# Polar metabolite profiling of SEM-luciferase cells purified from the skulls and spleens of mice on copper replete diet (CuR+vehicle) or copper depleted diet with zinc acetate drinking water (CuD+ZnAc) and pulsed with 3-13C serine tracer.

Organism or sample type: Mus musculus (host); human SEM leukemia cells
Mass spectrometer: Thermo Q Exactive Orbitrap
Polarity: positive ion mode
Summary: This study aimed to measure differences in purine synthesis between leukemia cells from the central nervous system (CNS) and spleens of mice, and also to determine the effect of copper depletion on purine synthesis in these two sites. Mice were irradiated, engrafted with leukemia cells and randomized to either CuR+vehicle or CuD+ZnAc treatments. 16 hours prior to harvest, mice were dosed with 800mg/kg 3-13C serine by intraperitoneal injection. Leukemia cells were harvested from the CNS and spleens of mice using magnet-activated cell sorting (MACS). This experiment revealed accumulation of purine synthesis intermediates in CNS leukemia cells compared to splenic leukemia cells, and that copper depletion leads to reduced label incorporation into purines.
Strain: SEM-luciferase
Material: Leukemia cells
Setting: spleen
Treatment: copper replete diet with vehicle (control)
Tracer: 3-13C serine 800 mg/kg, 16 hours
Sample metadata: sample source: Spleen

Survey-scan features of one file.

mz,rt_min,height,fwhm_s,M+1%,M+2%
131.117,9.65,2.4e5,40,-,-
377.998,9.65,1.6e5,12,-,-
484.077,9.65,1.6e5,15,-,-
569.022,9.65,1.6e5,15,-,-
184.066,9.65,1.3e5,7,-,-
489.332,9.65,1.2e5,81,-,-
204.048,9.65,1.0e5,12,-,-
386.991,9.65,1.0e5,7,-,-
356.263,9.65,9.4e4,68,-,-
185.183,9.65,9.1e4,6,-,-
162.091,9.65,9.0e4,6,-,-
170.092,9.65,8.3e4,28,-,-
325.079,9.65,7.9e4,8,-,-
631.059,9.67,1.7e5,12,-,-
144.101,9.67,8.1e4,13,-,-
260.178,9.69,9.8e4,34,-,-
166.097,9.69,9.2e4,37,-,-
130.086,9.71,9.4e4,35,-,-
120.966,9.72,3.7e5,23,-,-
565.050,9.72,9.8e4,8,-,-
424.042,9.74,5.4e5,13,-,-
396.373,9.74,2.7e5,373,-,-
446.021,9.74,2.5e5,17,-,-
342.996,9.74,2.1e5,16,-,-
144.030,9.74,2.1e5,21,-,-
179.981,9.74,1.7e5,19,-,-
316.070,9.74,1.5e5,22,-,-
142.032,9.74,1.5e5,16,-,-
246.979,9.74,1.3e5,10,-,-
161.992,9.74,1.2e5,14,-,-
364.975,9.74,1.1e5,10,-,-
736.510,9.74,9.9e4,23,-,-
433.306,9.74,8.1e4,7,-,-
393.990,9.76,2.8e5,14,-,-
270.140,9.76,2.1e5,68,-,-
429.038,9.76,1.4e5,36,-,-
146.081,9.76,1.3e5,151,-,-
245.228,9.76,1.2e5,16,-,-
162.112,9.76,1.2e5,80,-,-
282.123,9.76,1.1e5,92,-,-
170.081,9.76,1.0e5,31,-,-
512.383,9.76,9.5e4,32,-,-
326.995,9.78,3.4e5,24,-,-
444.283,9.78,2.2e5,304,-,-
142.141,9.78,1.3e5,34,-,-
252.987,9.78,1.2e5,19,-,-
356.151,9.78,8.9e4,9,-,-
221.074,9.78,8.7e4,9,-,-
358.081,9.80,3.9e5,49,-,-
126.102,9.80,3.9e5,41,-,-
597.966,9.80,1.5e5,29,-,-
232.136,9.80,1.0e5,12,-,-
343.243,9.80,9.8e4,6,-,-
650.435,9.80,9.8e4,63,-,-
391.067,9.80,9.5e4,24,-,-
519.227,9.80,8.9e4,31,-,-
156.174,9.80,7.8e4,16,-,-
428.360,9.82,4.8e5,174,26,-
159.157,9.82,2.8e5,186,-,-
209.001,9.82,2.5e5,20,-,-
262.096,9.82,2.1e5,20,-,-
134.117,9.82,1.6e5,48,-,-
303.057,9.82,1.3e5,13,-,-
269.099,9.82,9.8e4,13,-,-
288.218,9.82,9.2e4,7,-,-
445.310,9.82,9.0e4,10,-,-
477.340,9.82,8.6e4,14,-,-
261.053,9.82,8.5e4,13,-,-
95.060,9.82,7.8e4,8,-,-
208.059,9.82,7.8e4,10,-,-
353.091,9.84,1.7e5,49,-,-
287.243,9.84,1.0e5,50,-,-
212.126,9.84,8.5e4,12,-,-
152.106,9.84,8.1e4,7,-,-
224.089,9.84,7.6e4,8,-,-
328.096,9.86,1.2e5,189,-,-
285.060,9.86,1.2e5,33,-,-
466.067,9.86,1.0e5,14,-,-
184.132,9.86,1.0e5,177,-,-
658.476,9.86,9.9e4,42,-,-
185.989,9.88,4.5e5,36,-,-
189.195,9.88,1.1e5,116,-,-
472.311,9.88,1.1e5,181,-,-
370.313,9.88,1.1e5,123,-,-
178.158,9.88,1.0e5,43,-,-
411.091,9.88,9.9e4,17,-,-
192.138,9.88,9.1e4,182,-,-
295.142,9.88,8.6e4,5,-,-
211.022,9.88,8.5e4,10,-,-
102.091,9.88,8.2e4,56,-,-
302.232,9.90,3.6e5,306,-,-
449.312,9.90,1.6e5,158,-,-
150.127,9.90,1.3e5,144,-,-
368.079,9.90,1.2e5,33,-,-
115.086,9.90,1.1e5,85,-,-
142.158,9.90,9.2e4,33,-,-
431.054,9.90,8.9e4,12,-,-
154.122,9.90,7.5e4,17,-,-
118.081,9.92,1.1e5,64,-,-
415.367,9.92,9.8e4,7,-,-
335.060,9.94,2.7e5,14,-,-
104.103,9.94,1.6e5,14,-,-
350.055,9.94,1.6e5,74,-,-
210.074,9.94,1.0e5,70,-,-
317.034,9.94,9.5e4,30,-,-
125.107,9.94,8.4e4,17,-,-
118.082,9.94,7.9e4,13,-,-
258.162,9.94,7.8e4,19,-,-
482.085,9.98,1.4e5,19,-,-
283.957,9.98,1.3e5,19,-,-
424.067,9.98,9.1e4,7,-,-
144.174,9.98,7.5e4,19,-,-
185.164,10.00,8.0e4,34,-,-
156.065,10.02,9.2e4,49,-,-
123.091,10.02,6.6e4,15,-,-
119.085,10.03,1.9e5,48,-,-
247.082,10.03,1.4e5,129,-,-
356.151,10.03,9.1e4,26,-,-
321.938,10.03,8.1e4,13,-,-
286.239,10.05,5.2e5,400,-,-
263.080,10.05,4.8e5,53,-,-
338.062,10.05,2.3e5,14,-,-
386.074,10.05,1.4e5,23,-,-
399.373,10.05,1.1e5,35,-,-
219.054,10.05,9.7e4,12,-,-
421.313,10.05,9.1e4,8,-,-
397.376,10.05,8.2e4,7,-,-
152.034,10.05,7.8e4,13,-,-
144.101,10.05,7.4e4,8,-,-
283.069,10.05,7.3e4,8,-,-
464.345,10.05,7.1e4,6,-,-
230.135,10.05,7.0e4,16,-,-
137.107,10.05,6.6e4,17,-,-
382.323,10.07,1.1e5,48,-,-
262.899,10.07,1.1e5,13,-,-
433.306,10.07,8.7e4,71,-,-
227.172,10.07,8.1e4,22,-,-
143.045,10.07,7.1e4,10,-,-
206.065,10.09,1.0e5,35,-,-
214.142,10.09,9.4e4,88,-,-
152.106,10.09,9.2e4,14,-,-
186.112,10.09,8.5e4,55,-,-
324.276,10.09,8.4e4,19,-,-
101.115,10.09,7.8e4,14,-,-
173.132,10.09,7.2e4,16,-,-
309.029,10.11,3.9e5,143,-,-
105.104,10.11,1.1e5,28,-,-
461.181,10.11,1.1e5,55,-,-
377.307,10.11,9.1e4,42,-,-
276.146,10.11,7.6e4,16,-,-
142.947,10.13,3.8e5,23,-,-
416.326,10.13,9.4e4,50,-,-
343.243,10.13,8.9e4,9,-,-
245.051,10.13,8.5e4,7,-,-
415.367,10.13,7.9e4,7,-,-
338.143,10.13,6.8e4,14,-,-
393.083,10.15,2.5e5,23,-,-
363.016,10.15,1.4e5,33,-,-
250.172,10.15,1.0e5,29,-,-
322.099,10.15,9.8e4,10,-,-
277.046,10.15,9.7e4,8,-,-
499.993,10.15,8.7e4,9,-,-
346.025,10.17,2.6e5,14,-,-
469.021,10.17,1.9e5,14,-,-
370.116,10.19,2.7e5,22,-,-
164.929,10.21,8.7e4,17,-,-
231.093,10.23,1.7e5,22,-,-
321.079,10.23,1.5e5,24,-,-
277.094,10.23,1.2e5,13,-,-
221.000,10.23,1.1e5,17,-,-
165.113,10.23,9.9e4,34,-,-
269.099,10.23,8.6e4,9,-,-
144.174,10.23,7.4e4,10,-,-
89.115,10.25,2.6e5,128,-,-
278.078,10.25,2.5e5,23,-,-
227.052,10.25,1.7e5,20,-,-
259.037,10.25,1.1e5,20,-,-
299.026,10.25,1.0e5,16,-,-
288.219,10.25,8.5e4,24,-,-
120.044,10.25,7.9e4,20,-,-
189.178,10.25,7.5e4,14,-,-
240.191,10.25,6.8e4,6,-,-
393.271,10.27,7.6e4,16,-,-
245.060,10.27,6.6e4,10,-,-
153.090,10.27,6.5e4,6,-,-
415.367,10.27,6.5e4,6,-,-
296.086,10.29,8.2e4,24,-,-
143.081,10.29,6.7e4,16,-,-
736.510,10.31,8.5e4,103,-,-
324.115,10.31,8.0e4,24,-,-
161.164,10.31,8.0e4,8,-,-
370.149,10.33,1.4e5,147,-,-
158.044,10.33,1.0e5,15,-,-
267.076,10.33,9.1e4,115,-,-
284.187,10.33,9.1e4,40,-,-
260.069,10.33,8.9e4,13,-,-
330.250,10.33,8.9e4,149,-,-
337.315,10.33,8.1e4,12,-,-
333.286,10.33,7.5e4,24,-,-
216.083,10.33,7.4e4,19,-,-
